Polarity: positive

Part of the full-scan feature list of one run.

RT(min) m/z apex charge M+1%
7.71 197.150 2.3e2 - -
7.71 279.089 1.6e2 1 22
7.71 237.144 1.1e2 - -
7.71 227.122 8.9e1 - -
7.96 549.297 5.1e2 1 34
7.96 638.230 2.0e2 - -
7.96 607.299 1.6e2 1 33
7.96 301.247 1.3e2 - -
7.96 531.290 1.1e2 - -
7.97 567.309 2.7e2 1 35
8.63 158.960 1.7e2 - -
9.12 409.157 3.4e2 1 27
9.12 466.218 9.5e1 - -
9.12 387.173 8.7e2 1 28
9.12 388.178 2.7e2 - -
9.12 404.203 1.3e2 1 31
9.12 795.320 9.5e1 - -
9.13 432.232 1.6e2 - -
9.14 105.068 1.3e2 - -
9.14 121.063 8.3e1 - -
10.11 415.207 8.7e1 - -
10.35 158.960 1.1e2 - -
10.37 699.349 1.1e2 1 39
10.38 353.266 9.5e1 - -
10.54 518.318 2.5e2 1 30
10.60 700.348 1.4e2 - -
10.63 354.268 1.1e2 - -
10.64 694.391 2.3e2 1 41
10.65 730.274 2.2e2 1 63
10.66 699.346 5.9e2 1 38
10.66 353.263 4.3e2 - -
10.66 261.218 8.6e1 1 25
10.72 476.271 3.3e2 1 31
10.78 518.314 1.0e3 1 31
10.86 520.262 8.5e1 - -
11.03 277.213 2.3e2 1 26
11.16 333.239 1.6e2 - -
11.25 521.333 1.4e2 - -
11.28 478.287 2.2e2 1 30
11.32 520.330 7.2e2 1 30
11.42 353.265 8.5e1 - -
11.42 537.297 9.5e1 - -
11.48 469.225 2.2e2 1 30
11.49 487.237 4.4e2 1 31
11.49 527.229 2.2e2 1 29
11.49 469.229 2.2e2 1 30
11.51 333.238 2.3e2 - -
11.53 335.254 1.7e2 1 24
11.53 478.283 1.2e3 1 27
11.59 520.326 2.8e3 1 36
11.59 542.311 1.8e2 - -
11.59 452.233 8.0e1 - -
11.60 579.275 1.9e2 1 28
11.64 261.221 8.8e1 - -
11.65 261.217 8.5e1 - -
11.66 537.294 5.1e2 1 30
11.66 353.262 4.7e2 1 27
11.66 532.336 1.1e2 - -
11.67 538.292 1.5e2 1 30
11.81 522.275 1.5e2 1 35
11.91 489.255 1.6e2 1 33
11.91 529.253 8.0e1 - -
11.92 496.333 1.4e2 - -
11.92 335.254 1.4e2 - -
11.92 529.244 8.4e1 - -
12.07 335.270 9.5e1 - -
12.09 313.231 1.6e2 - -
12.09 445.309 1.5e2 - -
12.09 440.354 8.3e1 - -
12.10 401.281 2.8e2 1 22
12.10 335.274 1.3e2 - -
12.10 379.301 8.6e1 - -
12.11 357.256 2.9e2 1 21
12.17 454.290 2.2e2 1 28
12.19 579.285 1.1e2 - -
12.23 496.331 7.8e2 1 31
12.30 522.343 1.1e2 - -
12.58 522.346 5.0e2 1 30
12.91 337.269 9.7e1 1 36
13.05 531.400 8.3e1 1 41
13.06 895.491 1.1e2 1 61
13.15 531.389 8.9e1 - -
13.47 505.239 8.0e1 - -
13.51 491.269 8.2e1 - -
13.56 505.248 1.2e2 1 30
13.56 311.254 2.2e2 1 23
13.57 465.255 8.1e1 1 30
13.58 447.245 8.0e1 - -
13.82 524.358 8.3e1 - -
14.01 600.410 9.2e1 - -
14.02 599.398 1.0e2 - -
14.12 139.986 8.8e1 - -
14.17 279.230 1.4e2 1 18
14.24 733.439 1.5e3 1 42
14.24 384.188 1.7e2 - -
14.24 728.483 1.6e2 1 41
14.24 550.406 1.1e2 - -
14.24 739.412 9.3e1 2 88
14.25 531.396 7.1e2 1 37
14.25 711.457 4.3e2 1 42
14.25 497.305 2.1e2 - -
14.25 335.255 1.3e2 - -
14.25 385.186 8.8e1 - -
14.26 549.408 3.2e2 1 45
14.32 600.405 1.2e3 1 56
14.33 600.409 1.4e3 1 51
14.33 599.403 3.3e2 - -
14.33 617.409 3.1e2 - -
14.33 633.406 2.8e2 1 48
14.33 616.404 2.0e2 - -
14.33 583.407 1.2e2 - -
14.33 672.413 8.4e1 - -
14.33 615.398 1.3e2 - -
14.33 573.387 8.1e1 - -
14.33 581.389 8.1e1 - -
14.44 539.184 1.9e2 - -
14.44 466.258 1.6e2 - -
14.47 311.254 1.9e2 - -
14.47 448.248 1.8e2 - -
14.48 465.255 6.2e2 - -
14.48 505.246 5.1e2 1 27
14.49 541.184 8.6e1 - -
14.50 447.244 5.8e2 - -
14.50 270.093 1.2e2 2 24
14.65 256.259 1.2e2 - -
14.69 637.297 1.5e2 1 41
14.71 731.423 1.2e2 - -
14.76 505.252 8.2e1 - -
14.80 313.270 1.1e2 - -
14.81 507.267 9.3e1 - -
14.84 873.499 9.6e1 - -
14.88 507.260 1.0e2 - -
14.89 282.277 1.2e2 - -
14.92 507.263 1.0e2 - -
14.95 143.957 9.5e1 - -
15.02 243.883 8.1e1 - -
15.06 184.983 1.0e2 1 11
15.10 735.456 3.1e2 1 43
15.15 112.013 4.1e2 - -
15.15 111.014 7.5e2 - -
15.15 184.983 1.2e2 - -
15.16 140.993 9.1e1 - -
15.17 139.987 1.9e2 - -
15.17 112.515 9.0e1 - -
15.19 143.959 1.5e2 - -
15.20 100.506 2.2e2 - -
15.22 566.561 8.0e1 - -
15.23 182.960 8.8e1 - -
15.26 591.249 2.3e2 1 34
15.27 829.496 9.5e1 1 46
15.27 536.506 8.5e1 - -
15.28 589.238 1.8e2 1 38
15.28 141.982 9.4e1 - -
15.31 111.519 1.4e2 - -
15.31 141.978 8.2e1 - -
15.32 550.529 8.7e1 - -
15.32 113.013 8.0e1 - -
15.33 593.267 7.7e2 1 40
15.34 548.507 8.7e1 - -
15.35 536.513 9.3e1 - -
15.42 522.495 9.1e1 - -
15.47 536.516 9.7e1 - -
15.47 592.571 8.2e1 1 56
15.48 590.555 8.1e1 - -
15.50 592.565 8.3e1 - -
15.50 548.513 7.9e1 - -
15.51 540.539 8.0e1 - -
15.52 534.491 8.5e1 - -
15.52 622.611 8.5e1 - -
15.55 576.543 9.5e1 - -
15.55 548.507 8.9e1 - -
15.57 554.553 8.7e1 - -
15.58 562.526 9.6e1 - -
15.59 593.269 9.2e1 - -
15.59 604.569 8.5e1 - -
15.60 799.526 8.7e1 - -
15.63 599.401 1.2e2 - -
15.63 564.544 1.2e2 - -
15.63 407.331 1.2e2 - -
15.63 608.604 8.1e1 1 54
15.64 606.587 1.0e2 - -
15.66 566.553 1.2e2 1 51
15.68 562.530 8.6e1 - -
15.69 406.324 4.7e2 1 28
15.69 588.543 8.4e1 - -
15.70 338.337 2.6e2 - -
15.70 550.526 1.2e2 - -
15.70 608.594 8.6e1 - -
15.71 571.390 2.6e2 - -
15.72 564.545 1.2e2 - -
15.72 524.511 9.2e1 - -
15.74 550.532 1.1e2 - -
15.74 540.542 9.0e1 - -
15.75 606.594 8.6e1 - -
15.76 538.526 1.2e2 - -
15.78 524.504 9.5e1 - -
15.79 536.508 1.0e2 - -
15.80 636.633 8.4e1 - -
15.81 395.213 9.2e1 - -
15.81 602.558 8.9e1 - -
